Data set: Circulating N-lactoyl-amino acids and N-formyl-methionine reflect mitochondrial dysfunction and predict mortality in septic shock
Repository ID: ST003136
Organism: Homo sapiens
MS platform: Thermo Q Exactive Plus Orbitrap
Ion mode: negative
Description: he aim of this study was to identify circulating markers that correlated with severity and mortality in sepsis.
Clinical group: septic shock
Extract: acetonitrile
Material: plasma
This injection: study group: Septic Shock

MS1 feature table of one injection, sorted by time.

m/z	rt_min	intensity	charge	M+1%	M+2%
150.002	1.84	7.0e4	-	-	-
133.051	1.84	6.9e4	-	-	-
685.230	1.84	6.4e4	-	-	-
88.004	1.84	5.4e4	-	-	-
243.049	1.84	5.0e4	-	-	-
124.007	1.84	5.0e4	-	-	-
174.056	1.84	4.9e4	-	-	-
158.019	1.84	4.4e4	-	-	-
133.992	1.86	8.5e5	-	-	-
156.024	1.86	7.5e5	-	-	-
73.030	1.86	5.1e5	-	-	-
108.020	1.86	3.7e5	-	-	-
179.995	1.86	2.6e5	-	-	-
488.159	1.86	2.3e5	-	-	-
171.103	1.86	2.2e5	-	-	-
177.122	1.86	1.9e5	-	-	-
249.113	1.86	1.5e5	-	-	-
353.210	1.86	1.2e5	-	-	-
353.249	1.86	6.8e4	-	-	-
123.997	1.86	6.4e4	-	-	-
135.895	1.86	6.1e4	-	-	-
207.066	1.86	5.4e4	-	-	-
116.035	1.86	4.0e4	-	-	-
211.030	1.88	8.1e5	1	8	-
78.706	1.88	6.9e5	-	-	-
157.087	1.88	4.6e5	-	-	-
212.037	1.88	3.6e5	-	-	-
213.045	1.88	2.4e5	-	-	-
130.066	1.88	2.3e5	-	-	-
302.099	1.88	1.6e5	-	-	-
223.985	1.88	1.5e5	-	-	-
78.705	1.88	1.4e5	-	-	-
211.084	1.88	1.3e5	-	-	-
153.056	1.88	1.0e5	-	-	-
184.019	1.88	9.3e4	-	-	-
222.992	1.88	6.8e4	-	-	-
126.013	1.88	6.1e4	-	-	-
138.020	1.88	6.1e4	-	-	-
126.020	1.88	5.8e4	-	-	-
135.971	1.88	4.6e4	-	-	-
